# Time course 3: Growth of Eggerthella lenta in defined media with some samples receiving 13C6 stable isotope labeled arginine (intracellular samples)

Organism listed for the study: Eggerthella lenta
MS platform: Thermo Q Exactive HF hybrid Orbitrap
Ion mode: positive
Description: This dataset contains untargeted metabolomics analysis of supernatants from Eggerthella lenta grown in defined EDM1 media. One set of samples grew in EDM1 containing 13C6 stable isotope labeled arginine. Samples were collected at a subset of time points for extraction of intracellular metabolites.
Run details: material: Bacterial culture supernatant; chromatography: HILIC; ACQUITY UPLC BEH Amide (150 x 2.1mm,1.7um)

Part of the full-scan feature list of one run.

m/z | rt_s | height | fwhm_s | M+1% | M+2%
119.086 | 467 | 5.5e4 | 5 | - | -
214.204 | 467 | 4.7e4 | 10 | - | -
184.181 | 467 | 3.1e4 | 11 | - | -
382.837 | 467 | 3.0e4 | 10 | - | -
238.908 | 467 | 2.9e4 | 4 | - | -
74.085 | 467 | 2.9e4 | 46 | - | -
90.055 | 469 | 3.5e5 | 3 | - | -
60.045 | 469 | 2.1e5 | 3 | - | -
214.144 | 469 | 2.1e5 | 2 | - | -
214.064 | 469 | 1.2e5 | 14 | - | -
214.153 | 469 | 5.5e4 | 10 | - | -
78.042 | 469 | 3.9e4 | 3 | - | -
132.107 | 469 | 4.1e4 | 10 | - | -
214.211 | 469 | 3.8e4 | 14 | - | -
213.207 | 470 | 5.3e4 | 7 | - | -
196.152 | 471 | 5.3e4 | 10 | - | -
214.207 | 471 | 4.0e4 | 5 | - | -
196.180 | 471 | 1.7e5 | 21 | - | -
70.065 | 473 | 2.2e5 | 4 | - | -
214.060 | 473 | 1.1e5 | 5 | - | -
214.050 | 473 | 5.7e4 | 5 | - | -
187.108 | 473 | 4.7e4 | 5 | - | -
159.027 | 473 | 3.5e4 | 10 | - | -
218.212 | 473 | 3.5e4 | 18 | - | -
106.049 | 473 | 3.3e4 | 12 | - | -
103.131 | 473 | 3.0e4 | 41 | - | -
100.112 | 473 | 1.5e5 | 15 | - | -
227.220 | 473 | 3.9e4 | 3 | - | -
139.050 | 473 | 3.8e4 | 21 | - | -
196.145 | 473 | 2.9e4 | 7 | - | -
214.033 | 475 | 3.1e5 | 5 | - | -
214.067 | 475 | 2.1e5 | 19 | - | -
198.196 | 475 | 5.1e4 | 5 | - | -
102.128 | 475 | 3.6e5 | 4 | - | -
120.104 | 475 | 2.7e5 | 9 | - | -
95.049 | 475 | 2.6e5 | 6 | - | -
142.086 | 475 | 2.2e5 | 69 | - | -
111.092 | 475 | 1.7e5 | 10 | - | -
97.969 | 475 | 1.0e5 | 17 | - | -
196.120 | 475 | 5.9e4 | 12 | - | -
197.169 | 475 | 5.4e4 | 3 | - | -
158.035 | 475 | 5.3e4 | 28 | - | -
200.074 | 475 | 5.2e4 | 8 | - | -
236.907 | 475 | 4.0e4 | 24 | - | -
238.908 | 475 | 3.3e4 | 9 | - | -
536.166 | 475 | 3.2e4 | 20 | - | -
214.070 | 476 | 3.5e5 | 5 | - | -
60.045 | 476 | 3.1e5 | 10 | - | -
70.065 | 476 | 2.4e5 | 2 | - | -
214.112 | 476 | 1.9e5 | 3 | - | -
214.119 | 476 | 7.5e4 | 3 | - | -
119.086 | 476 | 7.0e4 | 8 | - | -
214.057 | 477 | 7.4e4 | 19 | - | -
209.946 | 477 | 6.0e4 | 33 | - | -
73.089 | 477 | 3.0e4 | 23 | - | -
584.358 | 477 | 4.8e4 | 26 | - | -
198.177 | 478 | 2.5e5 | 29 | - | -
214.116 | 478 | 1.7e5 | 8 | - | -
197.168 | 478 | 9.8e4 | 17 | - | -
232.114 | 478 | 4.3e4 | 4 | - | -
195.123 | 478 | 4.0e4 | 17 | - | -
218.084 | 478 | 3.3e4 | 39 | - | -
140.127 | 478 | 2.9e4 | 4 | - | -
214.036 | 478 | 1.8e5 | 3 | - | -
172.957 | 478 | 4.2e4 | 27 | - | -
196.180 | 479 | 1.6e5 | 20 | - | -
214.978 | 479 | 8.4e4 | 3 | - | -
214.044 | 479 | 5.5e4 | 24 | - | -
168.920 | 479 | 4.7e4 | 18 | - | -
152.071 | 479 | 3.6e4 | 7 | - | -
381.871 | 479 | 3.2e4 | 16 | - | -
196.184 | 480 | 7.4e4 | 25 | - | -
228.233 | 480 | 4.2e4 | 6 | - | -
75.100 | 481 | 3.5e5 | 9 | - | -
102.128 | 481 | 3.4e5 | 5 | - | -
95.049 | 481 | 2.3e5 | 6 | 9 | -
70.065 | 481 | 2.3e5 | 8 | - | -
105.045 | 481 | 1.6e5 | 20 | - | -
213.213 | 481 | 1.5e5 | 8 | - | -
124.087 | 481 | 1.3e5 | 60 | - | -
169.097 | 481 | 1.1e5 | 8 | - | -
198.196 | 481 | 6.4e4 | 4 | - | -
106.050 | 481 | 3.1e4 | 9 | - | -
214.067 | 482 | 2.6e5 | 4 | - | -
214.972 | 482 | 1.8e5 | 6 | - | -
196.156 | 482 | 1.1e5 | 26 | - | -
93.074 | 482 | 1.0e5 | 4 | - | -
196.187 | 482 | 8.3e4 | 6 | - | -
196.151 | 482 | 6.2e4 | 9 | - | -
74.100 | 482 | 5.1e4 | 7 | - | -
134.019 | 482 | 5.0e4 | 2 | - | -
195.400 | 482 | 3.7e4 | 4 | - | -
196.944 | 482 | 3.4e4 | 3 | - | -
236.939 | 482 | 2.9e4 | 7 | - | -
92.037 | 482 | 2.1e5 | 19 | - | -
196.119 | 482 | 5.8e4 | 18 | - | -
100.112 | 483 | 1.3e5 | 4 | - | -
214.071 | 483 | 3.4e5 | 7 | - | -
214.112 | 483 | 2.7e5 | 7 | - | -
197.168 | 485 | 9.2e4 | 15 | - | -
158.020 | 485 | 5.0e4 | 6 | - | -
158.024 | 485 | 1.4e5 | 6 | - | -
119.086 | 485 | 5.8e4 | 6 | - | -
200.074 | 485 | 5.3e4 | 8 | - | -
102.128 | 486 | 2.9e5 | 9 | - | -
120.104 | 486 | 2.8e5 | 39 | - | -
95.049 | 486 | 2.3e5 | 3 | - | -
218.153 | 486 | 6.0e4 | 33 | - | -
218.212 | 486 | 3.7e4 | 14 | - | -
239.150 | 486 | 3.5e4 | 2 | - | -
227.220 | 486 | 3.2e4 | 5 | - | -
88.076 | 487 | 2.0e5 | 21 | - | -
196.180 | 487 | 1.7e5 | 15 | - | -
199.975 | 487 | 6.5e4 | 32 | - | -
277.911 | 487 | 5.3e4 | 60 | - | -
139.050 | 487 | 4.4e4 | 14 | - | -
78.042 | 487 | 4.4e4 | 3 | - | -
200.164 | 487 | 3.3e4 | 6 | - | -
105.954 | 487 | 1.6e5 | 35 | - | -
111.092 | 487 | 1.6e5 | 14 | - | -
215.081 | 487 | 8.0e4 | 5 | - | -
159.027 | 487 | 4.5e4 | 15 | - | -
260.151 | 487 | 4.2e4 | 10 | - | -
234.956 | 487 | 4.1e4 | 17 | - | -
238.908 | 487 | 3.8e4 | 6 | - | -
169.145 | 487 | 3.2e4 | 15 | - | -
131.930 | 487 | 2.9e4 | 6 | - | -
196.166 | 488 | 3.7e5 | 4 | - | -
120.066 | 488 | 2.2e5 | 16 | - | -
92.037 | 488 | 1.6e5 | 6 | - | -
231.111 | 488 | 1.5e5 | 6 | - | -
158.023 | 488 | 1.1e5 | 4 | - | -
125.071 | 488 | 9.7e4 | 33 | - | -
198.174 | 488 | 5.4e4 | 4 | - | -
606.372 | 488 | 3.7e4 | 7 | - | -
179.064 | 488 | 3.0e4 | 24 | - | -
223.055 | 488 | 2.9e4 | 9 | - | -
60.045 | 489 | 3.4e5 | 2 | - | -
198.181 | 489 | 1.4e5 | 10 | - | -
216.081 | 489 | 1.1e5 | 10 | 24 | -
214.057 | 489 | 8.6e4 | 17 | - | -
184.181 | 489 | 4.0e4 | 31 | - | -
201.976 | 489 | 3.7e4 | 7 | - | -
219.048 | 489 | 5.3e4 | 43 | - | -
540.332 | 489 | 3.4e4 | 26 | - | -
213.213 | 490 | 1.5e5 | 10 | - | -
215.104 | 490 | 1.1e5 | 4 | - | -
142.001 | 490 | 3.5e4 | 54 | - | -
146.977 | 490 | 3.0e4 | 6 | - | -
95.049 | 491 | 2.5e5 | 4 | - | -
129.066 | 491 | 6.4e4 | 6 | - | -
131.962 | 491 | 4.4e4 | 31 | - | -
215.077 | 491 | 4.4e4 | 24 | - | -
121.040 | 491 | 3.0e4 | 13 | - | -
209.092 | 491 | 3.8e4 | 21 | - | -
110.060 | 491 | 3.4e4 | 24 | - | -
185.165 | 491 | 3.0e4 | 14 | - | -
60.045 | 492 | 3.1e5 | 5 | - | -
164.030 | 492 | 1.2e5 | 4 | - | -
241.972 | 492 | 5.0e4 | 4 | - | -
112.087 | 492 | 4.1e4 | 5 | - | -
215.150 | 492 | 3.8e4 | 8 | - | -
145.955 | 492 | 3.0e4 | 10 | - | -
102.055 | 492 | 1.2e5 | 6 | - | -
314.850 | 492 | 4.2e4 | 50 | - | -
214.211 | 492 | 4.1e4 | 29 | - | -
518.319 | 492 | 3.6e4 | 13 | - | -
250.178 | 492 | 3.3e4 | 10 | - | -
214.030 | 493 | 2.9e5 | 31 | 14 | -
95.049 | 493 | 2.4e5 | 4 | - | -
215.105 | 493 | 9.4e4 | 5 | - | -
198.196 | 493 | 5.8e4 | 4 | - | -
142.098 | 493 | 4.1e4 | 12 | - | -
214.151 | 494 | 1.6e5 | 4 | - | -
212.212 | 494 | 2.9e4 | 9 | - | -
102.128 | 495 | 3.0e5 | 5 | - | -
198.177 | 495 | 2.6e5 | 9 | - | -
215.081 | 495 | 8.2e4 | 7 | - | -
159.026 | 495 | 5.0e4 | 6 | - | -
206.067 | 495 | 3.9e4 | 11 | - | -
650.398 | 495 | 3.5e4 | 5 | - | -
236.939 | 496 | 3.0e4 | 6 | - | -
214.112 | 496 | 2.6e5 | 9 | - | -
61.040 | 496 | 1.0e5 | 39 | - | -
216.075 | 496 | 6.6e4 | 5 | - | -
100.078 | 496 | 3.6e4 | 44 | - | -
228.233 | 496 | 3.5e4 | 16 | - | -
196.943 | 496 | 2.9e4 | 15 | - | -
70.065 | 497 | 2.1e5 | 26 | - | -
111.092 | 497 | 1.7e5 | 27 | - | -
97.969 | 497 | 1.4e5 | 79 | - | -
210.197 | 497 | 1.0e5 | 8 | - | -
113.107 | 497 | 9.3e4 | 46 | - | -
182.165 | 497 | 7.4e4 | 7 | - | -
170.129 | 497 | 6.0e4 | 24 | - | -
287.889 | 497 | 5.0e4 | 36 | - | -
106.050 | 497 | 3.3e4 | 7 | - | -
200.164 | 497 | 3.3e4 | 8 | - | -
95.049 | 498 | 2.4e5 | 10 | - | -
100.112 | 498 | 1.6e5 | 34 | - | -
223.988 | 498 | 1.1e5 | 77 | - | -
197.168 | 498 | 9.0e4 | 13 | - | -
159.121 | 498 | 5.9e4 | 91 | - | -
198.124 | 498 | 5.7e4 | 10 | - | -
126.103 | 498 | 4.3e4 | 27 | - | -
157.170 | 498 | 4.2e4 | 6 | - | -
226.193 | 498 | 4.0e4 | 15 | - | -
214.311 | 498 | 3.5e4 | 4 | - | -
208.170 | 498 | 3.1e4 | 7 | - | -
203.125 | 498 | 2.9e4 | 11 | - | -
214.035 | 498 | 2.2e5 | 5 | - | -
196.220 | 498 | 6.5e4 | 29 | - | -
78.042 | 498 | 5.3e4 | 4 | - | -
99.055 | 498 | 3.2e4 | 15 | - | -
214.054 | 499 | 7.8e4 | 20 | - | -
214.123 | 499 | 6.1e4 | 11 | - | -
76.039 | 499 | 5.2e4 | 12 | - | -
198.195 | 499 | 5.1e4 | 15 | - | -
140.127 | 499 | 3.2e4 | 19 | - | -
92.037 | 500 | 2.0e5 | 5 | - | -
584.859 | 500 | 3.3e4 | 6 | - | -
274.274 | 500 | 3.1e4 | 4 | - | -
196.121 | 501 | 6.0e4 | 16 | - | -
130.086 | 501 | 2.0e5 | 30 | - | -
88.076 | 501 | 1.9e5 | 4 | - | -
200.075 | 501 | 4.0e4 | 9 | - | -
234.956 | 501 | 3.9e4 | 21 | - | -
213.970 | 501 | 3.7e4 | 4 | - | -
118.050 | 501 | 3.6e4 | 2 | - | -
101.071 | 501 | 3.0e4 | 24 | - | -
119.086 | 502 | 6.0e4 | 8 | - | -
112.112 | 502 | 3.0e4 | 11 | - | -
73.089 | 502 | 3.0e4 | 4 | - | -
213.207 | 503 | 1.1e5 | 12 | - | -
214.977 | 503 | 1.1e5 | 6 | - | -
182.962 | 503 | 3.2e4 | 14 | - | -
159.027 | 505 | 4.7e4 | 11 | - | -
213.974 | 505 | 4.6e4 | 4 | - | -
195.123 | 505 | 4.0e4 | 14 | - | -
239.150 | 505 | 3.4e4 | 6 | - | -
60.045 | 506 | 3.8e5 | 17 | - | -
90.055 | 506 | 3.8e5 | 3 | - | -
214.127 | 506 | 8.6e4 | 17 | - | -
226.951 | 506 | 3.5e4 | 8 | - | -
214.145 | 507 | 2.9e5 | 8 | - | -
214.112 | 507 | 2.8e5 | 10 | - | -
214.029 | 507 | 2.5e5 | 5 | - | -
88.076 | 507 | 1.9e5 | 12 | - | -
214.046 | 507 | 6.4e4 | 16 | - | -
214.040 | 507 | 4.7e4 | 6 | - | -
274.274 | 507 | 4.2e4 | 21 | - | -
95.049 | 507 | 2.6e5 | 9 | 9 | -
218.212 | 507 | 4.0e4 | 9 | - | -
214.057 | 508 | 8.2e4 | 10 | - | -
112.112 | 508 | 3.1e4 | 28 | - | -
214.067 | 509 | 2.5e5 | 10 | - | -
236.938 | 509 | 3.1e4 | 5 | - | -
210.017 | 509 | 5.4e4 | 4 | - | -
216.073 | 509 | 5.1e4 | 3 | - | -
215.077 | 509 | 3.3e4 | 4 | - | -
188.035 | 510 | 9.2e4 | 4 | - | -
156.150 | 510 | 7.1e4 | 4 | - | -
119.086 | 510 | 6.4e4 | 5 | - | -
213.973 | 510 | 5.5e4 | 28 | - | -
208.181 | 510 | 5.1e4 | 33 | - | -
195.123 | 510 | 4.3e4 | 17 | - | -
186.957 | 510 | 3.6e4 | 5 | - | -
218.084 | 510 | 3.3e4 | 8 | - | -
89.107 | 510 | 3.1e4 | 17 | - | -
228.232 | 511 | 3.9e4 | 46 | - | -
118.088 | 511 | 3.9e4 | 8 | - | -
227.220 | 511 | 4.8e4 | 16 | - | -
196.180 | 512 | 1.7e5 | 23 | - | -
198.196 | 512 | 7.1e4 | 18 | - | -
231.130 | 512 | 6.7e4 | 11 | - | -
158.035 | 512 | 5.6e4 | 19 | - | -
159.026 | 512 | 4.4e4 | 6 | - | -
214.972 | 512 | 1.9e5 | 10 | - | -
105.045 | 512 | 1.9e5 | 28 | - | -
213.213 | 512 | 1.8e5 | 10 | - | -
196.152 | 512 | 7.0e4 | 14 | - | -
219.048 | 512 | 5.3e4 | 21 | - | -
78.042 | 512 | 5.3e4 | 9 | - | -
218.153 | 512 | 5.2e4 | 56 | - | -
147.077 | 512 | 4.3e4 | 5 | - | -
606.371 | 512 | 3.7e4 | 54 | - | -
200.164 | 512 | 3.4e4 | 17 | - | -
195.400 | 512 | 3.2e4 | 17 | - | -
73.089 | 512 | 3.2e4 | 14 | - | -
95.049 | 513 | 2.4e5 | 3 | - | -
166.098 | 513 | 3.9e4 | 72 | - | -
223.055 | 513 | 3.2e4 | 7 | - | -
258.110 | 514 | 1.5e5 | 4 | - | -
106.050 | 514 | 9.8e4 | 5 | - | -
119.086 | 514 | 5.0e4 | 3 | - | -
214.204 | 514 | 4.7e4 | 32 | - | -
95.049 | 515 | 2.9e5 | 4 | - | -
197.168 | 515 | 9.2e4 | 23 | - | -
125.071 | 515 | 8.5e4 | 44 | - | -
214.978 | 515 | 7.7e4 | 4 | - | -
232.115 | 515 | 5.6e4 | 5 | - | -
188.129 | 515 | 3.3e4 | 28 | - | -
106.050 | 516 | 3.5e5 | 3 | - | -
60.045 | 516 | 3.4e5 | 5 | - | -
346.010 | 516 | 3.2e5 | 5 | 11 | -
75.100 | 516 | 2.1e5 | 5 | - | -
216.081 | 516 | 1.1e5 | 5 | - | -
196.156 | 516 | 8.9e4 | 30 | - | -
367.992 | 516 | 7.5e4 | 3 | - | -
150.014 | 516 | 7.4e4 | 3 | - | -
214.041 | 516 | 6.6e4 | 7 | - | -
78.042 | 516 | 6.0e4 | 6 | - | -
389.974 | 516 | 5.4e4 | 3 | - | -
205.975 | 516 | 4.8e4 | 3 | - | -
213.968 | 516 | 4.1e4 | 19 | - | -
88.039 | 516 | 3.6e4 | 4 | - | -
198.181 | 516 | 1.7e5 | 4 | - | -
141.984 | 516 | 3.0e4 | 14 | - | -
158.962 | 516 | 2.9e4 | 9 | - | -
214.029 | 517 | 2.6e5 | 5 | - | -
162.907 | 517 | 5.7e4 | 17 | - | -
200.997 | 517 | 3.1e4 | 5 | - | -
60.045 | 518 | 3.7e5 | 6 | - | -
98.071 | 518 | 1.2e5 | 75 | - | -
494.813 | 518 | 8.0e4 | 65 | - | -
198.196 | 518 | 7.5e4 | 5 | - | -
159.027 | 518 | 5.3e4 | 5 | - | -
171.113 | 518 | 3.2e4 | 53 | - | -
159.149 | 518 | 3.1e4 | 42 | - | -
214.109 | 518 | 3.3e5 | 4 | - | -
233.122 | 518 | 6.8e4 | 100 | - | -
196.187 | 518 | 5.8e4 | 19 | - | -
200.074 | 518 | 4.7e4 | 13 | - | -
228.233 | 518 | 4.2e4 | 10 | - | -
182.191 | 518 | 4.1e4 | 19 | - | -
195.123 | 518 | 4.0e4 | 12 | - | -
540.332 | 518 | 4.0e4 | 8 | - | -
182.962 | 518 | 3.4e4 | 14 | - | -
95.060 | 518 | 3.1e4 | 16 | - | -
105.045 | 519 | 1.9e5 | 12 | - | -
119.086 | 519 | 6.4e4 | 7 | - | -
196.220 | 519 | 6.3e4 | 31 | - | -
215.077 | 519 | 5.5e4 | 8 | - | -
198.237 | 519 | 2.8e4 | 12 | - | -
196.149 | 520 | 3.9e4 | 15 | - | -
73.089 | 520 | 3.7e4 | 8 | - | -
214.312 | 521 | 4.0e4 | 7 | - | -
133.061 | 521 | 3.1e4 | 5 | - | -
179.064 | 521 | 2.9e4 | 22 | - | -
214.143 | 522 | 1.5e5 | 3 | - | -
215.081 | 522 | 8.8e4 | 4 | - | -
196.121 | 522 | 5.8e4 | 13 | - | -
214.044 | 522 | 5.2e4 | 4 | - | -
216.073 | 522 | 5.1e4 | 10 | - | -
198.174 | 522 | 4.5e4 | 5 | - | -
159.027 | 522 | 4.0e4 | 4 | - | -
214.112 | 522 | 2.1e5 | 16 | - | -
214.207 | 522 | 4.2e4 | 5 | - | -
214.071 | 523 | 3.3e5 | 7 | - | -
148.061 | 523 | 3.2e5 | 4 | - | -
75.100 | 523 | 1.9e5 | 5 | - | -
100.112 | 523 | 1.4e5 | 10 | - | -
214.977 | 523 | 8.2e4 | 17 | - | -
209.092 | 523 | 4.3e4 | 27 | - | -
151.080 | 523 | 3.8e4 | 3 | - | -
70.065 | 524 | 1.8e5 | 7 | - | -
192.102 | 524 | 5.6e4 | 14 | - | -
119.086 | 524 | 5.4e4 | 5 | - | -
287.889 | 524 | 3.5e4 | 26 | - | -
223.054 | 524 | 3.4e4 | 8 | - | -
303.884 | 524 | 3.4e4 | 16 | - | -
200.185 | 524 | 2.9e4 | 25 | - | -
198.181 | 524 | 1.8e5 | 6 | - | -
536.166 | 524 | 4.2e4 | 11 | - | -
195.399 | 524 | 3.7e4 | 6 | - | -
103.054 | 524 | 3.1e4 | 31 | - | -
198.237 | 524 | 2.9e4 | 10 | - | -
92.037 | 525 | 2.0e5 | 20 | - | -
61.040 | 525 | 1.3e5 | 30 | - | -
197.168 | 525 | 8.3e4 | 23 | - | -
214.126 | 525 | 8.0e4 | 5 | - | -
214.212 | 525 | 3.4e4 | 7 | - | -
60.045 | 525 | 3.5e5 | 4 | - | -
214.029 | 525 | 2.4e5 | 4 | - | -
178.035 | 525 | 3.4e4 | 37 | - | -
198.085 | 526 | 3.8e5 | 4 | 11 | -
165.097 | 526 | 1.9e5 | 3 | - | -
204.105 | 526 | 1.7e5 | 3 | - | -
220.067 | 526 | 1.2e5 | 3 | - | -
181.120 | 526 | 1.0e5 | 3 | - | -
113.071 | 526 | 9.1e4 | 16 | - | -
271.049 | 526 | 4.6e4 | 3 | - | -
164.093 | 526 | 3.7e4 | 3 | - | -
168.138 | 526 | 3.0e4 | 23 | - | -
388.342 | 526 | 3.0e4 | 7 | - | -
106.050 | 527 | 4.0e4 | 5 | - | -
250.178 | 527 | 3.0e4 | 4 | - | -
74.099 | 529 | 4.7e4 | 14 | - | -
174.113 | 529 | 3.0e4 | 7 | - | -
196.178 | 530 | 1.9e5 | 4 | - | -
